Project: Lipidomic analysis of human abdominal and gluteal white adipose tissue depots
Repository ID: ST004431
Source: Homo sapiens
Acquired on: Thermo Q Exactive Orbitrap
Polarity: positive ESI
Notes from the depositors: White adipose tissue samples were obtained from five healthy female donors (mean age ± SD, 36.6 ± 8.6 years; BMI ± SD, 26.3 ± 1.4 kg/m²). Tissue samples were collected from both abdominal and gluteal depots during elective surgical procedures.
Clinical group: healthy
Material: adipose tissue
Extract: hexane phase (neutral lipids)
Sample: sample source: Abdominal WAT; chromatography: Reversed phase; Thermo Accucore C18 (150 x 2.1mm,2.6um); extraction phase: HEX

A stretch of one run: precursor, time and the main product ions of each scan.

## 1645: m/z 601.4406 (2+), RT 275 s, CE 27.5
ProductMz,I
601.4391,6
371.1635,4
230.3159,4
221.1388,8
199.1254,4
177.1125,28
155.0992,7
149.1175,15
134.0895,8
133.0862,98
131.0706,5
124.0808,5
117.0914,11
97.1018,5
96.9636,11
89.0603,100
87.0447,22
85.1017,16

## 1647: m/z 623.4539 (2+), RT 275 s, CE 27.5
ProductMz,I
1211.9844,5
1078.7140,5
487.1066,6
371.1635,5
357.1466,21
221.1391,9
177.1127,31
164.9209,7
149.1175,15
146.0938,5
133.0862,84
124.0809,8
117.0913,12
99.1175,6
96.9662,9
96.9628,15
89.0603,100
87.0447,16

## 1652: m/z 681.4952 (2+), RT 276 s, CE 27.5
ProductMz,I
283.1753,5
239.1492,3
221.1386,11
199.1259,6
177.1124,37
175.0969,5
155.0992,3
149.1174,11
146.0940,4
133.0862,100
131.0708,9
124.0810,7
117.0914,16
111.1173,5
102.0682,4
97.1018,8
96.9628,4

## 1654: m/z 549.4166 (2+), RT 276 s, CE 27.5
ProductMz,I
283.1760,5
221.1388,5
199.1260,5
177.1123,31
155.0993,7
149.1176,15
135.1172,4
133.0862,89
131.0705,5
117.0915,10
107.0707,6
102.0681,5
97.1018,6
96.9656,7
96.9622,5
89.0603,100
87.0446,14
85.1018,17

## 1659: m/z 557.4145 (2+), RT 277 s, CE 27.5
ProductMz,I
499.0787,9
221.1389,6
216.9227,5
177.1123,27
164.9208,12
149.1173,14
134.0894,6
133.0862,83
131.0707,5
124.0809,9
117.0913,5
102.0679,8
97.1017,5
96.9656,5
89.0603,100
87.0446,14
85.1018,15
80.9485,6

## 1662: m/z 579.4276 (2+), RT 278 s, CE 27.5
ProductMz,I
537.8309,5
358.8561,4
290.8663,10
221.1384,10
199.1260,5
177.1124,22
175.0968,5
149.1176,12
133.0862,84
124.0813,8
117.0915,11
107.0708,7
102.0680,5
96.9645,21
89.0603,100
87.0446,14
85.1019,19
83.0862,6

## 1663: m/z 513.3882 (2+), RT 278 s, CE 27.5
ProductMz,I
413.3827,13
343.1319,7
221.1388,7
177.1124,30
164.9207,83
149.1175,21
133.0862,90
124.0809,10
117.0915,8
107.0706,7
102.0919,8
97.1018,8
96.9633,10
89.0603,100
87.0446,17
85.1018,20
80.0552,7
71.0863,18

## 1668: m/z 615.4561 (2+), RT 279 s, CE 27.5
ProductMz,I
221.1384,10
199.1253,8
177.1123,38
175.0964,5
155.0992,7
149.1174,15
146.0939,6
133.0861,100
131.0706,6
124.0809,8
117.0913,13
111.1171,5
107.0708,4
102.0681,6
97.1017,7
89.0603,99
87.0446,21
85.1017,16

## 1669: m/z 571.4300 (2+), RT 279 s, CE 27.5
ProductMz,I
221.1385,8
199.1254,6
177.1124,37
164.9208,7
155.0992,7
149.1175,17
133.0862,97
131.0704,6
124.0810,6
117.0914,9
107.0707,6
102.0680,4
97.1017,5
96.9633,9
89.0603,100
87.0446,17
85.1018,15
80.0551,4

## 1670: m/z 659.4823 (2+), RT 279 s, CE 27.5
ProductMz,I
719.3443,3
327.2011,3
283.1758,5
221.1385,10
177.1124,39
175.0967,4
155.0994,5
149.1174,13
146.0940,4
134.0894,4
133.0862,100
131.0705,7
124.0810,4
117.0914,13
111.1172,4
102.0680,5
97.1018,7
96.9645,7

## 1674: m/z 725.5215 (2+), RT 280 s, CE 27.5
ProductMz,I
413.2670,3
309.1917,3
306.8514,4
283.1751,5
221.1387,13
199.1255,4
177.1123,39
175.0968,4
161.1175,3
155.0989,3
149.1176,4
133.0862,100
131.0707,9
124.0810,6
117.0914,17
111.1173,4
102.0681,7

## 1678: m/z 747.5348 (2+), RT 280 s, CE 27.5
ProductMz,I
357.1478,3
283.1760,3
221.1385,12
177.1124,40
175.0967,6
161.1172,3
133.0862,100
131.0705,9
124.0809,7
121.1224,3
117.0914,20
111.1173,6
